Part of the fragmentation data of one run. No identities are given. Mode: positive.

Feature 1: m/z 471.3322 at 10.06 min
81.0670:52
149.0957:43
171.1366:50
175.1413:41
203.1858:34
246.1815:32
266.2529:47
350.2056:69
363.1763:64
424.3356:36
453.3215:30
468.4268:64
468.5536:30
469.3105:34
469.3608:80
469.4272:112
471.3272:1000

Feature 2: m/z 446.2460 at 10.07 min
93.0711:115
107.9668:234
109.1014:140
122.0764:119
123.1151:123
125.1280:111
166.0947:111
247.1738:115
341.1848:119
399.2385:443
400.1824:136
417.2461:128
419.3846:111
438.6760:115
443.2614:106
443.3270:302
444.3359:281
446.2452:1000

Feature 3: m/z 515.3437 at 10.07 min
146.9997:388
271.2405:327
281.1547:551
283.2634:1000
284.2717:572
315.0150:367
322.3486:490
346.1066:551
349.1263:449
389.2507:408
432.9688:490
469.1681:327
469.2750:327
469.3092:327
477.4236:470
479.3313:510
512.4954:592
513.3429:388

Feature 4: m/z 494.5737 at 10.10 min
90.9743:24
98.9809:44
187.0177:37
240.2378:27
265.1437:39
270.3116:43
318.8047:39
363.7914:30
435.2694:28
435.3489:29
437.2022:39
438.5124:36
453.3369:53
471.7955:28
478.4687:29
489.7992:29
492.5486:29
494.5679:1000

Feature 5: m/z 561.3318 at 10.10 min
121.0587:61
205.1310:76
281.2818:57
282.2766:76
300.3125:63
310.3057:102
361.2068:50
473.2813:63
515.2857:59
515.3250:191
516.3014:63
517.3278:185
526.4796:50
541.5054:57
558.6265:48
558.9527:67
559.3813:1000
559.5203:311

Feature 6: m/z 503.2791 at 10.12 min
107.0643:78
111.1168:65
165.0765:52
168.0767:57
248.2085:52
266.2758:55
267.0692:49
276.2299:81
323.2809:78
359.1905:49
399.2345:117
407.3199:57
457.2838:232
458.2577:49
500.3720:49
501.3449:81
501.4954:55
503.2774:1000

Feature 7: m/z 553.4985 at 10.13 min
81.0689:71
107.0852:92
133.0993:72
137.1327:90
149.1308:97
159.1163:85
163.1508:85
165.0906:64
187.1456:72
200.1266:65
217.1839:67
231.1144:62
259.2494:85
263.2475:72
384.3526:71
551.2653:64
551.3619:163
553.4951:1000

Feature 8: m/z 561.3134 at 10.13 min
122.0696:39
124.0760:71
165.0927:56
250.2529:54
281.3033:45
293.1494:60
299.1463:49
343.2801:43
391.0158:52
406.4251:58
416.2623:69
457.2844:41
479.3213:77
515.3186:194
558.3496:56
558.4012:47
559.3831:1000
559.5106:247

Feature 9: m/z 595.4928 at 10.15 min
150.1374:101
165.0929:136
176.1222:94
178.1151:71
206.1387:81
258.8874:91
270.3026:91
311.3188:84
554.4841:75
592.4329:91
592.4960:110
592.5352:130
593.3296:78
593.3600:120
593.4984:130
593.6052:136
593.9328:81
595.4956:1000

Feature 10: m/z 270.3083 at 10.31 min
85.0987:1000
140.1546:169
227.2518:215

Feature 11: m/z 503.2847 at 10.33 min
138.1414:39
168.0752:44
336.9807:31
367.1176:34
371.2376:27
383.2369:27
399.2409:112
415.2210:37
427.3915:34
437.2419:31
457.2876:102
458.2924:109
459.2206:65
498.2515:51
501.2986:151
501.3439:129
503.2810:1000

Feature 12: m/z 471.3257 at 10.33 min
90.9732:58
95.0833:58
214.1375:64
284.1809:42
352.7676:52
379.3108:37
401.1924:39
428.8791:44
432.7888:46
468.4015:50
468.5442:106
469.3769:77
469.4224:35
471.3302:1000

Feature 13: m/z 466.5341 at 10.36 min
185.1358:52
195.1259:95
214.2558:43
234.8876:52
239.1527:41
406.1655:41
421.3431:137
423.2071:63
424.4697:52
464.3072:47
464.4259:74
466.5385:1000

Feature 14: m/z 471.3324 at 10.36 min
81.0688:52
133.0989:59
156.1738:50
160.9982:73
210.1252:47
240.9652:57
304.9550:50
305.1747:66
387.0579:78
392.2084:59
395.2190:45
468.4208:158
468.5390:210
469.2150:50
469.3271:90
469.4124:78
469.5478:68
471.3270:1000

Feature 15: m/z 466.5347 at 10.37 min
89.0572:38
90.9794:54
107.0853:53
150.1156:41
191.1804:26
238.7877:23
239.1476:26
345.2412:25
349.2201:56
386.9892:45
405.0089:32
407.1975:32
407.2497:41
410.3756:29
421.3481:37
421.4179:28
448.2650:26
466.5361:1000

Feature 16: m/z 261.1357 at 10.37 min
220.8736:1000

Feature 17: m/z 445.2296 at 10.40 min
140.0430:196
156.9486:196
158.9617:152
176.0895:286
302.1210:214
341.1865:366
377.1559:152
399.2366:562
401.4919:232
402.3541:152
415.2262:250
425.2795:188
443.2526:232
443.2986:1000
443.3342:794

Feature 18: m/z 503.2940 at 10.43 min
75.0967:160
165.0895:240
168.0781:224
229.1620:152
256.0903:256
357.2518:160
368.2551:232
399.2349:184
415.1969:256
437.1873:184
445.3217:184
457.1462:208
457.2598:624
458.2839:424
482.9707:224
487.4799:264
501.3492:1000
501.3921:488

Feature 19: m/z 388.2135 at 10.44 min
115.9622:326
137.0599:303
150.1366:202
223.0668:303
318.9808:236
327.1794:337
341.1870:505
357.1829:225
371.2292:348
386.0656:202
386.2600:1000

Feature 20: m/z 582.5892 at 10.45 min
168.0760:95
186.1248:98
225.1795:142
239.0965:108
279.9980:98
281.2948:182
282.2445:139
282.2751:378
283.2710:139
299.3069:429
313.2751:95
325.2043:125
377.2485:112
380.1471:122
513.1211:98
537.0055:105
537.5397:1000
538.5378:395

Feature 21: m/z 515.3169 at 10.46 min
133.0858:404
168.9695:617
243.1203:489
283.2613:511
329.1692:404
407.4216:617
421.2889:1000
423.6721:468
429.1241:362
470.2967:447
497.0235:511
512.2767:447
512.5135:362
513.2842:426
513.3394:979
513.4189:489
513.4546:404

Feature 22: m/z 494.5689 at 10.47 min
98.9825:62
175.1516:57
177.1626:33
293.2138:42
329.0947:33
437.2146:34
449.4054:44
450.9627:34
453.3316:62
454.3540:34
476.3576:52
491.3161:63
491.4819:41
492.2720:47
492.3045:36
492.4325:106
492.5462:55
494.5699:1000

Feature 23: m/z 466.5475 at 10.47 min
81.0665:658
95.0863:1000
171.1335:579
187.0989:816
195.1307:711
205.1289:973
261.1372:526
310.9537:869
382.2206:763
407.2180:579
421.3439:869
422.3636:526
434.3653:579
461.0082:816
464.1409:790

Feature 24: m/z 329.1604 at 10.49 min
221.8781:44
242.0945:49
247.0754:47
261.0944:49
263.8787:47
283.1514:222
313.1381:54
327.2249:80
329.1569:1000

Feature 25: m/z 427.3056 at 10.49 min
162.0820:66
165.1001:111
206.1281:73
226.1303:63
261.1896:73
285.2787:66
343.2401:82
401.3430:73
427.3055:1000

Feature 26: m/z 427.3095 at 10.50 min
120.0917:41
165.0909:43
177.0883:48
242.0399:54
328.3002:77
425.2016:71
425.2767:59
425.3834:66
427.3072:1000

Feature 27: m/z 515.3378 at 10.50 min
98.9888:750
137.0589:400
161.0659:825
165.0933:500
177.1163:500
284.2593:775
330.3009:775
417.0456:675
469.3103:1000
471.8079:675
512.4026:875
513.4369:550
513.5309:575

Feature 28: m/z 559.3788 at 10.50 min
87.0411:172
123.1184:63
128.0239:52
165.0962:68
248.9591:68
262.8389:82
283.1480:63
373.0980:50
435.2367:77
458.2702:63
469.3057:95
515.3195:179
516.3264:52
532.4100:48
552.8516:61
556.3721:82
557.0840:70
559.3800:1000

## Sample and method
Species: Homo sapiens
MS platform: maXis impact HD
Study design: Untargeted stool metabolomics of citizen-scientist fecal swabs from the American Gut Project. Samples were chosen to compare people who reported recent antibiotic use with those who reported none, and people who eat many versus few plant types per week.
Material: stool (fecal swab)
Extract: 90% ethanol-water
Method: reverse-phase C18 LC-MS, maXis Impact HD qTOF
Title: American Gut Phase 1 - Metabolomics
Repository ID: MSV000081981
